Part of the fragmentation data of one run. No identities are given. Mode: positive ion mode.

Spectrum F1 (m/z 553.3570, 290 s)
Mass                 RelativeIntensity
551.427              0.07
551.299              0.09
535.252              0.07
533.385              0.07
521.427              0.12
521.275              0.06
453.192              0.06
451.341              0.06
401.208              0.08
341.142              0.10
340.144              0.14
339.141              1.00
316.211              0.07
312.193              0.07
309.201              0.10
307.144              0.08
289.176              0.24
269.213              0.11
267.064              0.06
259.128              0.07
252.198              0.11
251.199              0.12
242.066              0.07
241.101              0.08
231.172              0.09
229.071              0.08
221.188              0.08
203.145              0.09
170.049              0.08
169.048              0.16
154.983              0.08
139.110              0.08
125.094              0.07
125.056              0.07
109.101              0.09
89.096               0.07

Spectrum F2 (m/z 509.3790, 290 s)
Mass                 RelativeIntensity
507.285              0.21
507.236              0.17
492.353              0.30
491.344              0.77
465.285              0.17
463.350              0.18
398.309              0.62
397.306              1.00
382.264              0.17
381.319              0.22
379.290              0.23
365.172              0.22
362.212              0.19
354.100              0.18
335.019              0.18
329.176              0.20
321.110              0.17
296.177              0.19
270.208              0.40
259.067              0.22
253.208              0.18
252.194              0.58
240.094              0.16
239.091              0.19
225.106              0.17
223.131              0.17
219.177              0.17
204.139              0.18
199.112              0.17
199.056              0.18
177.124              0.17
133.104              0.22
113.059              0.77
101.117              0.18
100.112              0.25
95.048               0.17

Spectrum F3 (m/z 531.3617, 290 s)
Mass                 RelativeIntensity
529.453              0.08
529.340              0.18
516.696              0.07
513.312              0.07
447.187              0.08
438.726              0.09
405.245              0.14
404.240              1.00
404.199              0.08
386.254              0.07
383.062              0.07
378.178              0.07
321.113              0.08
317.185              0.07
311.097              0.09
304.109              0.07
292.187              0.07
285.147              0.07
270.190              0.07
263.071              0.07
250.095              0.07
248.141              0.07
241.098              0.07
237.100              0.08
234.108              0.21
227.120              0.09
198.207              0.10
197.189              0.11
189.107              0.07
179.178              0.13
176.995              0.07
163.073              0.10
155.050              0.09
153.091              0.07
145.102              0.07
109.099              0.06

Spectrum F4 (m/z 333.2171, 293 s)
Mass                 RelativeIntensity
331.189              0.25
325.172              0.08
317.182              0.07
316.146              0.07
315.192              0.11
315.142              0.22
313.173              0.32
307.165              0.08
287.164              0.25
285.188              0.09
278.148              0.16
273.142              0.09
246.159              1.00
245.156              0.11
240.116              0.07
234.156              0.07
230.096              0.07
229.080              0.25
217.081              0.29
213.086              0.07
208.111              0.12
207.098              0.58
206.125              0.20
205.123              0.09
203.066              0.07
188.076              0.19
187.147              0.07
173.091              0.07
171.114              0.07
155.106              0.13
146.814              0.07
145.024              0.07
139.110              0.07
133.068              0.07
121.107              0.09
119.089              0.07

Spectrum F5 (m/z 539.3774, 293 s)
Mass                 RelativeIntensity
537.411              0.32
536.351              0.10
525.409              0.11
522.433              0.11
507.509              0.09
458.020              0.11
369.181              0.14
352.652              0.11
349.311              0.24
347.295              0.11
345.114              0.09
344.143              0.10
339.118              0.11
337.237              0.11
329.274              0.10
325.161              1.00
307.137              0.11
301.154              0.10
291.199              0.10
270.203              0.10
269.211              0.21
260.133              0.11
251.200              0.35
250.180              0.09
245.069              0.09
238.183              0.11
235.204              0.10
229.080              0.11
223.207              0.15
193.082              0.34
190.165              0.10
157.124              0.10
156.974              0.09
155.110              0.16
141.125              0.14
125.099              0.10

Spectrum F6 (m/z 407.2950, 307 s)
Mass                 RelativeIntensity
405.339              0.10
405.262              0.23
405.154              0.10
388.172              0.11
366.122              0.11
361.257              0.10
347.142              0.10
344.910              0.11
342.188              0.11
341.235              0.10
338.234              0.10
337.175              0.11
333.222              0.10
331.150              0.11
318.202              0.11
307.230              0.12
287.163              0.13
273.125              0.13
257.177              0.14
255.196              0.11
244.082              0.10
242.068              0.12
241.057              0.12
238.182              0.21
237.259              0.18
237.182              1.00
211.969              0.11
209.129              0.10
202.139              0.10
198.077              0.11
197.195              0.13
193.084              0.35
164.155              0.12
159.095              0.10
135.002              0.10
124.039              0.12

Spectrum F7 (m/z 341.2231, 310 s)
Mass                 RelativeIntensity
339.250              1.00
339.191              0.50
324.230              0.17
323.201              0.24
311.149              0.12
302.269              0.12
298.142              0.13
295.245              0.16
295.190              0.19
283.111              0.13
278.202              0.24
278.178              0.41
277.178              0.95
274.169              0.12
271.293              0.12
267.123              0.14
261.111              0.14
258.177              0.12
255.120              0.16
241.194              0.13
240.100              0.12
233.154              0.14
222.047              0.13
214.226              0.12
203.102              0.12
196.102              0.14
195.111              0.14
165.163              0.12
143.083              0.14
138.065              0.14
137.131              0.13
137.108              0.12
137.059              0.18
135.088              0.13
122.094              0.20
109.098              0.12

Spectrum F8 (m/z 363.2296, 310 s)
Mass                 RelativeIntensity
361.230              0.62
361.180              0.52
345.241              0.70
344.142              0.79
334.323              1.00
328.266              0.80
326.214              0.72
325.177              0.57
325.130              0.66
322.030              0.80
319.048              0.77
305.054              0.66
283.061              0.77
275.112              0.80
253.194              0.67
232.080              0.89
229.188              0.72
226.950              0.61
221.125              0.93
207.115              0.70
206.934              0.57
165.097              0.69
159.092              0.84
105.071              0.62

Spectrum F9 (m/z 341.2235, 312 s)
Mass                 RelativeIntensity
339.250              0.29
339.191              0.14
325.210              0.07
323.199              0.18
322.233              0.07
308.176              0.08
307.090              0.07
284.092              0.07
278.183              0.17
277.178              1.00
275.095              0.06
267.152              0.07
255.081              0.07
249.187              0.08
232.134              0.07
203.183              0.07
190.175              0.07
189.125              0.06
188.078              0.07
187.146              0.07
186.926              0.07
185.091              0.07
184.123              0.06
166.101              0.07
165.089              0.07
165.015              0.07
163.111              0.08
160.111              0.06
147.114              0.08
147.083              0.15
137.059              0.23
125.060              0.07
123.043              0.07
117.063              0.08
111.044              0.07
105.069              0.06

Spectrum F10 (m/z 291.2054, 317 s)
Mass                 RelativeIntensity
289.222              0.11
289.126              0.23
275.205              0.10
274.238              0.10
273.215              0.21
256.964              0.08
237.127              0.09
229.151              0.13
225.043              0.08
215.179              0.10
213.167              0.10
212.031              0.08
207.038              0.09
202.133              0.08
201.161              0.08
201.126              0.08
195.139              0.09
193.018              0.09
189.090              0.10
187.168              0.08
187.068              0.07
179.143              0.08
161.135              0.08
161.094              0.09
160.132              1.00
158.118              0.30
149.027              0.09
147.082              0.11
146.985              0.09
146.121              0.08
142.128              0.11
131.087              0.09
121.105              0.11
119.084              0.10
105.071              0.09
104.066              0.11

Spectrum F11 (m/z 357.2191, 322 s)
Mass                 RelativeIntensity
355.170              0.05
350.659              0.05
345.691              0.06
340.198              0.13
339.193              0.12
333.218              0.04
316.224              0.07
300.203              0.06
298.211              0.08
290.200              0.05
279.191              0.07
272.127              0.04
271.133              0.09
243.119              0.04
235.219              0.05
232.103              0.15
231.099              1.00
230.128              0.08
219.099              0.13
213.125              0.38
207.102              0.10
191.123              0.07
191.103              0.05
191.071              0.12
190.095              0.59
189.089              0.08
175.104              0.04
175.074              0.04
174.101              0.06
173.092              0.21
150.066              0.08
144.078              0.05
133.084              0.04
133.066              0.05
129.996              0.04
81.037               0.04

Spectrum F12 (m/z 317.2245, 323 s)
Mass                 RelativeIntensity
315.228              0.47
315.193              0.21
299.201              1.00
281.189              0.57
271.167              0.39
263.183              0.33
211.152              0.26
203.138              0.20
199.148              0.29
191.104              0.23
189.127              0.57
183.118              0.20
171.137              0.20
171.114              0.31
169.101              0.39
163.110              0.22
161.131              0.25
161.097              0.32
160.123              0.19
159.118              0.44
159.081              0.25
147.117              0.21
147.076              0.19
145.102              0.57
143.087              0.41
141.071              0.39
137.095              0.20
135.081              0.21
131.084              0.36
129.070              0.18
128.060              0.26
121.100              0.19
119.085              0.30
117.072              0.19
109.101              0.30
107.085              0.41

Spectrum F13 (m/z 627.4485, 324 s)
Mass                 RelativeIntensity
625.381              0.03
373.182              0.06
361.234              0.04
361.200              0.02
359.213              0.09
358.208              0.28
357.205              1.00
355.161              0.05
341.199              0.03
340.194              0.05
339.193              0.19
327.178              0.04
313.178              0.02
309.171              0.02
295.216              0.03
294.217              0.05
293.209              0.49
271.124              0.06
232.101              0.05
231.100              0.21
230.097              0.02
219.099              0.04
214.123              0.02
213.123              0.07
212.123              0.02
207.098              0.03
205.085              0.04
192.074              0.03
191.068              0.08
190.095              0.12
189.087              0.03
173.092              0.04
143.107              0.03
143.086              0.02
121.028              0.06
88.086               0.02

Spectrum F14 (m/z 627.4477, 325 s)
Mass                 RelativeIntensity
623.701              0.03
368.209              0.03
361.228              0.07
359.219              0.05
358.208              0.36
357.203              1.00
356.188              0.04
356.157              0.07
355.186              0.05
340.192              0.06
339.193              0.22
337.147              0.03
317.209              0.03
298.163              0.03
295.227              0.03
294.216              0.06
293.209              0.52
291.193              0.04
271.144              0.04
266.123              0.03
260.135              0.03
232.102              0.07
231.098              0.46
229.078              0.04
213.122              0.11
213.042              0.03
207.101              0.03
201.094              0.03
192.068              0.04
191.068              0.23
179.068              0.03
176.106              0.03
167.075              0.03
165.059              0.03
143.043              0.03
129.074              0.03

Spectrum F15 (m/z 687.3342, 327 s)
Mass                 RelativeIntensity
685.292              0.12
683.335              0.09
647.303              0.20
641.333              0.09
622.310              0.10
622.250              0.11
576.243              0.09
561.241              0.10
547.236              0.12
484.166              0.11
452.237              0.09
413.268              0.15
407.313              0.10
391.186              0.13
358.208              0.15
357.202              1.00
355.250              0.09
355.153              0.09
339.199              0.09
323.274              0.10
312.119              0.09
304.151              0.11
300.218              0.10
293.106              0.09
291.187              0.09
288.923              0.10
255.104              0.10
254.101              0.10
236.068              0.08
231.097              0.18
214.130              0.08
213.125              0.15
195.038              0.08
191.070              0.25
180.093              0.10
179.066              0.11

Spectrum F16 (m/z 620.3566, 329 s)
Mass                 RelativeIntensity
583.916              0.25
566.283              0.26
526.252              0.24
485.064              0.26
483.006              0.26
482.220              0.34
451.734              0.27
442.225              0.35
408.289              0.31
377.245              0.26
356.174              0.47
355.161              1.00
339.198              0.25
333.010              0.28
328.108              0.25
315.199              0.25
293.211              0.24
271.126              0.24
266.113              0.34
265.117              0.24
253.213              0.27
245.128              0.26
244.141              0.25
225.001              0.30
220.141              0.27
216.135              0.27
205.064              0.26
189.114              0.26
189.095              0.25
175.995              0.24
145.100              0.31
140.067              0.44
139.072              0.25
134.095              0.74
119.085              0.26
91.056               0.29

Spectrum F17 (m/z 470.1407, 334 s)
Mass                 RelativeIntensity
468.310              0.05
467.274              0.04
455.259              0.05
454.270              0.05
453.316              0.06
426.852              0.05
417.297              0.04
409.150              0.05
388.262              0.05
318.040              0.19
317.039              0.05
316.044              0.68
315.050              0.20
314.048              1.00
313.143              0.05
294.033              0.07
292.193              0.05
288.051              0.08
286.050              0.10
264.013              0.04
224.199              0.05
207.129              0.05
205.989              0.20
204.996              0.14
203.992              0.66
202.999              0.05
201.995              0.48
190.090              0.05
168.017              0.12
167.023              0.04
166.019              0.27
155.107              0.05
143.088              0.05
130.041              0.11
95.072               0.06
74.004               0.06

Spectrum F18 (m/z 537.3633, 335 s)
Mass                 RelativeIntensity
535.306              0.07
535.232              0.06
534.339              0.05
491.699              0.06
472.025              0.05
455.292              0.05
437.190              0.05
407.272              0.04
385.045              0.04
357.086              0.05
356.169              0.05
355.035              0.05
354.983              0.05
341.198              0.05
338.146              0.05
326.070              0.05
325.159              0.05
324.226              0.05
324.149              0.15
323.146              1.00
305.078              0.05
297.204              0.06
293.200              0.04
281.135              0.05
280.135              0.05
248.131              0.05
231.098              0.05
228.940              0.05
216.124              0.05
209.078              0.05
197.028              0.05
193.084              0.09
175.054              0.05
153.051              0.13
147.084              0.05
131.084              0.04

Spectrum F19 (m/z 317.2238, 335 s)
Mass                 RelativeIntensity
315.226              1.00
315.184              0.27
315.099              0.19
300.212              0.27
299.204              0.58
281.190              0.32
263.183              0.36
257.212              0.24
253.221              0.35
253.189              0.27
239.148              0.17
237.142              0.21
212.067              0.17
209.123              0.21
205.149              0.20
203.995              0.17
203.053              0.17
201.162              0.32
199.146              0.17
187.143              0.32
184.975              0.17
183.115              0.18
177.094              0.19
173.129              0.20
172.119              0.28
171.111              0.18
167.085              0.17
163.085              0.17
161.134              0.37
157.098              0.18
145.104              0.27
143.087              0.34
142.073              0.18
125.056              0.23
115.042              0.19
73.058               0.21

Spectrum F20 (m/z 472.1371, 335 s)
Mass                 RelativeIntensity
470.136              0.05
447.231              0.05
441.333              0.05
413.266              0.04
388.062              0.04
366.141              0.05
319.047              0.10
318.042              0.36
317.098              0.04
317.045              0.20
316.043              1.00
315.049              0.24
314.047              0.97
288.046              0.14
286.052              0.18
257.062              0.04
209.225              0.05
207.983              0.05
205.987              0.30
204.994              0.11
203.992              0.88
203.042              0.05
202.998              0.05
201.996              0.87
197.777              0.04
171.012              0.05
170.015              0.05
168.016              0.07
166.042              0.05
166.018              0.24
153.872              0.04
132.039              0.05
131.000              0.04
130.041              0.12
95.074               0.05
94.064               0.05

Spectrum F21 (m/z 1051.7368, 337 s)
Mass                 RelativeIntensity
869.859              0.04
774.065              0.03
771.416              0.03
722.334              0.03
715.392              0.03
711.432              0.04
704.485              0.04
699.366              0.03
651.395              0.03
624.839              0.03
547.261              0.04
541.371              0.03
539.449              0.04
539.348              0.11
538.343              0.36
537.417              0.04
537.340              1.00
535.546              0.03
532.295              0.03
511.096              0.03
503.097              0.03
435.156              0.03
407.276              0.03
364.803              0.03
343.216              0.03
341.202              0.03
326.175              0.04
325.144              0.03
324.150              0.09
323.211              0.04
323.146              0.46
254.850              0.03
181.125              0.03
161.021              0.03
131.082              0.05
129.055              0.04

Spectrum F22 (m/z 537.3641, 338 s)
Mass                 RelativeIntensity
535.320              0.03
325.153              0.03
324.149              0.18
323.147              1.00
193.083              0.06
153.053              0.08

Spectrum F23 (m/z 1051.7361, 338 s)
Mass                 RelativeIntensity
638.654              0.02
541.371              0.02
540.348              0.03
539.346              0.11
538.447              0.03
538.346              0.26
537.340              1.00
432.988              0.02
418.136              0.02
401.176              0.02
328.180              0.03
325.147              0.03
324.147              0.09
323.396              0.02
323.146              0.54
301.167              0.03
197.190              0.02
193.931              0.02
153.049              0.02

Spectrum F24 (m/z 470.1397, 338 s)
Mass                 RelativeIntensity
468.302              0.04
467.364              0.04
451.357              0.04
377.179              0.04
374.140              0.04
366.146              0.05
363.717              0.04
361.133              0.04
324.026              0.04
318.042              0.10
317.045              0.12
316.044              0.70
315.052              0.12
314.048              1.00
288.057              0.10
287.059              0.03
286.055              0.06
285.218              0.03
259.833              0.04
247.085              0.03
225.076              0.04
212.958              0.04
210.075              0.03
205.988              0.16
204.991              0.08
203.992              0.47
202.998              0.05
201.994              0.59
181.018              0.04
168.016              0.11
167.019              0.04
166.019              0.11
144.016              0.04
134.047              0.04
95.074               0.06
94.064               0.07

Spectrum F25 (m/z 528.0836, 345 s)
Mass                 RelativeIntensity
526.063              1.00
525.466              0.06
525.323              0.08
525.287              0.12
520.455              0.06
490.078              0.10
468.098              0.09
457.090              0.06
456.097              0.09
455.110              0.07
454.112              0.06
447.260              0.06
432.124              0.07
417.214              0.06
395.210              0.06
383.251              0.07
343.141              0.06
297.081              0.06
295.079              0.21
294.080              0.09
293.082              0.30
257.103              0.11
250.087              0.06
248.062              0.11
244.159              0.06
237.103              0.11
217.800              0.08
205.089              0.06
198.026              0.09
196.032              0.06
171.038              0.06
170.029              0.09
169.040              0.06
168.033              0.11
140.053              0.47
133.065              0.06

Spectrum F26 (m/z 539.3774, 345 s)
Mass                 RelativeIntensity
537.338              1.00
509.990              0.12
509.244              0.14
507.505              0.14
480.494              0.14
460.129              0.13
449.401              0.13
415.242              0.12
403.240              0.11
398.933              0.11
395.918              0.12
375.168              0.18
373.904              0.13
357.221              0.16
340.202              0.14
333.184              0.12
326.163              0.33
325.160              0.75
325.011              0.15
324.150              0.12
323.143              0.69
305.095              0.15
292.176              0.12
255.186              0.11
251.107              0.16
241.069              0.10
223.094              0.11
201.063              0.12
200.056              0.14
199.057              0.39
193.082              0.14
186.070              0.13
177.045              0.10
153.049              0.32
142.035              0.14
123.116              0.14

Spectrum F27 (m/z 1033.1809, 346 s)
Mass                 RelativeIntensity
755.272              0.03
702.178              0.03
677.243              0.04
537.352              0.04
533.049              0.03
532.052              0.13
531.061              0.12
530.056              0.62
529.951              0.03
529.062              0.29
528.058              1.00
527.060              0.18
526.143              0.03
526.061              0.65
496.091              0.04
494.082              0.04
493.087              0.05
492.079              0.08
490.084              0.11
470.110              0.07
468.100              0.03
456.113              0.05
454.116              0.03
444.147              0.03
435.127              0.03
434.124              0.17
433.125              0.04
432.121              0.09
396.158              0.03
369.175              0.03
295.078              0.11
294.079              0.05
293.163              0.03
293.082              0.11
275.062              0.03
181.095              0.03

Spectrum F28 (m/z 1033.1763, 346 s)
Mass                 RelativeIntensity
1030.397             0.03
677.264              0.03
631.251              0.03
534.114              0.04
532.055              0.14
531.060              0.11
530.056              0.50
529.061              0.24
528.058              1.00
527.065              0.19
526.062              0.77
525.335              0.04
493.080              0.04
492.085              0.11
491.080              0.05
490.086              0.15
468.108              0.03
456.101              0.03
455.169              0.03
454.109              0.04
435.121              0.06
434.125              0.13
433.127              0.05
432.127              0.17
418.125              0.05
398.157              0.03
396.151              0.04
370.013              0.03
297.077              0.07
295.076              0.17
293.084              0.13
266.070              0.04
257.100              0.03
155.970              0.03
140.051              0.08
99.014               0.03

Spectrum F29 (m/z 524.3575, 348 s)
Mass                 RelativeIntensity
522.590              0.09
509.323              0.10
508.329              0.18
507.325              0.27
506.409              0.08
506.323              0.89
492.103              0.10
490.083              0.19
468.111              0.11
457.329              0.08
450.293              0.15
437.267              0.07
434.127              0.14
432.128              0.18
387.177              0.06
383.238              0.33
382.233              1.00
361.197              0.07
295.082              0.08
293.139              0.06
293.080              0.60
267.055              0.07
266.093              0.07
265.084              0.07
257.102              0.13
198.026              0.09
196.027              0.07
185.037              0.07
183.123              0.07
168.036              0.20
145.126              0.07
140.052              0.35
134.052              0.13
132.057              0.16
111.042              0.07
98.064               0.09

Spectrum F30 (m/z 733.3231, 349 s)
Mass                 RelativeIntensity
731.230              0.27
717.276              0.14
716.292              0.17
715.277              0.25
669.237              0.21
667.101              0.16
663.318              0.23
660.263              0.19
659.265              0.15
657.269              0.19
656.265              0.28
655.311              0.15
655.243              0.15
643.256              0.38
642.247              0.26
641.242              1.00
632.317              0.17
611.309              0.16
609.215              0.20
600.233              0.16
594.324              0.15
582.201              0.14
575.220              0.14
561.235              0.15
560.232              0.14
545.265              0.14
537.371              0.16
510.282              0.14
479.182              0.16
427.119              0.17
397.183              0.15
379.281              0.15
309.050              0.17
264.104              0.18
219.135              0.16
217.104              0.16

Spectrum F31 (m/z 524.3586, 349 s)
Mass                 RelativeIntensity
522.586              0.03
522.309              0.03
508.328              0.07
507.324              0.24
506.323              0.65
492.082              0.04
490.086              0.04
468.118              0.03
454.108              0.04
450.302              0.06
384.244              0.05
383.240              0.23
382.235              1.00
364.222              0.03
295.078              0.05
293.080              0.15
257.101              0.04
168.034              0.04
140.052              0.08
132.062              0.03
124.076              0.03

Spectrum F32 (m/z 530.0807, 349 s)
Mass                 RelativeIntensity
528.060              1.00
527.333              0.13
527.063              0.21
526.337              0.13
523.994              0.09
471.105              0.07
435.120              0.08
434.127              0.10
433.215              0.07
353.238              0.08
351.068              0.08
301.162              0.12
297.073              0.12
295.184              0.07
295.080              0.39
294.081              0.09
293.082              0.30
283.149              0.12
268.061              0.08
221.128              0.10
217.119              0.07
215.195              0.07
206.051              0.07
197.188              0.13
197.110              0.07
182.101              0.08
170.030              0.13
168.033              0.18
153.103              0.09
152.046              0.08
140.081              0.10
140.052              0.35
127.112              0.08
123.119              0.07
123.039              0.07
114.092              0.08

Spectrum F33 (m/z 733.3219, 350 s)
Mass                 RelativeIntensity
716.283              0.16
715.282              0.24
688.237              0.08
676.194              0.10
669.242              0.27
657.254              0.11
656.257              0.15
655.253              0.16
647.469              0.08
644.279              0.10
643.264              0.17
642.242              0.43
641.241              1.00
631.249              0.14
627.228              0.10
611.232              0.15
601.241              0.09
601.111              0.08
593.306              0.08
576.270              0.08
572.216              0.10
549.216              0.13
537.371              0.08
519.190              0.09
517.264              0.10
502.182              0.08
465.142              0.08
439.233              0.08
379.288              0.09
371.250              0.10
371.170              0.08
356.139              0.11
323.152              0.08
304.164              0.08
177.098              0.12
173.997              0.09

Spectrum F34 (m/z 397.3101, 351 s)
Mass                 RelativeIntensity
395.332              0.29
395.224              0.19
394.380              0.09
394.327              0.52
394.273              0.11
379.279              0.29
377.280              0.08
377.171              0.12
352.117              0.08
329.169              0.12
325.187              0.08
321.236              0.11
317.208              0.12
316.175              0.11
307.272              0.09
301.064              0.09
300.072              0.09
299.163              0.08
296.194              0.11
295.189              1.00
282.967              0.11
277.188              0.08
275.095              0.09
268.230              0.09
267.094              0.10
265.182              0.09
243.057              0.09
227.041              0.10
226.171              0.10
223.996              0.12
216.112              0.08
185.132              0.17
176.997              0.09
142.979              0.08
113.033              0.09
97.028               0.10

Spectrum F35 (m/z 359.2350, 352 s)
Mass                 RelativeIntensity
357.303              0.10
341.205              0.15
318.239              0.07
305.251              0.09
288.130              0.10
285.109              0.10
281.202              0.07
277.132              0.09
275.167              0.07
272.131              0.10
271.128              0.85
270.127              0.12
265.252              0.08
260.131              0.08
247.127              0.10
241.158              0.10
241.121              0.07
231.130              0.22
230.127              1.00
223.044              0.08
217.081              0.07
213.167              0.07
202.122              0.07
190.093              0.07
189.089              0.35
187.108              0.07
183.001              0.07
179.145              0.07
179.073              0.08
163.075              0.07
158.102              0.07
153.137              0.08
151.120              0.10
150.064              0.08
141.073              0.07
135.075              0.09

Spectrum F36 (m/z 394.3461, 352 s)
Mass                 RelativeIntensity
392.306              0.78
392.276              0.43
381.146              0.57
379.334              0.42
378.281              0.54
377.855              0.44
369.159              0.60
351.083              0.52
350.237              0.53
349.176              0.44
343.186              0.49
335.210              0.40
335.108              0.42
318.206              0.46
317.204              1.00
299.135              0.52
295.187              0.70
269.143              0.51
267.038              0.76
266.184              0.41
265.062              0.41
246.150              0.40
243.150              0.55
236.135              0.60
235.170              0.43
225.144              0.48
201.836              0.47
186.061              0.40
175.117              0.52
172.117              0.55
155.139              0.40
141.147              0.42
141.074              0.49
137.063              0.56
113.020              0.51
110.977              0.48

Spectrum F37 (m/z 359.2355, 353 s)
Mass                 RelativeIntensity
357.202              0.08
357.161              0.05
356.294              0.05
341.207              0.07
306.149              0.04
301.214              0.06
288.130              0.05
281.203              0.04
273.146              0.05
272.134              0.09
271.130              1.00
266.119              0.04
260.137              0.06
259.141              0.05
245.124              0.04
230.126              0.28
229.119              0.05
223.103              0.04
222.091              0.04
193.079              0.10
191.099              0.05
190.095              0.07
189.087              0.13
184.128              0.05
183.114              0.05
181.164              0.04
175.080              0.04
163.072              0.06
161.129              0.05
151.098              0.05
147.115              0.04
145.022              0.04
144.075              0.04
135.076              0.07
132.077              0.05
122.067              0.04

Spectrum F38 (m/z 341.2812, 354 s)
Mass                 RelativeIntensity
339.252              0.22
339.192              1.00
332.650              0.25
325.217              0.23
317.687              0.21
283.174              0.20
261.078              0.30
254.109              0.20
253.171              0.25
248.281              0.22
245.146              0.20
241.124              0.21
239.138              0.25
227.137              0.19
211.149              0.30
193.106              0.24
193.084              0.24
189.087              0.21
187.108              0.21
187.032              0.21
179.081              0.24
167.082              0.21
163.078              0.31
163.001              0.24
159.115              0.21
147.081              0.25
143.083              0.20
141.069              0.22
135.118              0.26
133.101              0.21
133.067              0.23
131.081              0.22
123.114              0.25
121.095              0.39
119.084              0.20
109.101              0.27

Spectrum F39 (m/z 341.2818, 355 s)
Mass                 RelativeIntensity
339.247              0.38
339.194              1.00
326.220              0.81
325.210              0.83
302.130              0.20
299.190              0.21
278.910              0.20
275.052              0.21
245.154              0.22
243.139              0.33
239.148              0.20
232.932              0.25
231.139              0.42
225.165              0.21
217.010              0.23
215.146              0.23
213.137              0.27
208.122              0.20
205.124              0.20
189.126              0.35
181.098              0.22
173.128              0.30
173.050              0.23
167.087              0.21
166.083              0.20
165.089              0.28
149.128              0.21
147.122              0.21
147.080              0.25
145.099              0.22
141.069              0.28
131.087              0.41
128.065              0.22
121.069              0.21
119.085              0.45
97.940               0.21

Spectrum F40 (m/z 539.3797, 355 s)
Mass                 RelativeIntensity
537.342              0.28
524.321              0.12
521.313              0.15
521.245              0.14
498.499              0.25
498.269              0.13
495.187              0.13
489.676              0.12
476.137              0.12
413.255              0.14
405.174              0.15
394.324              0.15
351.187              0.13
337.056              0.16
332.915              0.14
328.327              0.12
326.165              0.29
325.160              1.00
323.141              0.17
306.090              0.13
301.218              0.15
301.118              0.19
284.163              0.13
280.088              0.14
271.138              0.15
251.121              0.14
248.937              0.13
245.130              0.22
233.157              0.12
224.109              0.16
223.124              0.13
199.060              0.78
173.084              0.15
167.105              0.19
127.118              0.18
91.050               0.14

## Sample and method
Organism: Cyanobacteria
Acquired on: maXis
Preparation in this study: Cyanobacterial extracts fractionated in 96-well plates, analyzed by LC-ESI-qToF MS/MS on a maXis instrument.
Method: LC-ESI-qToF MS/MS, maXis
Dataset: Cyanobacteria
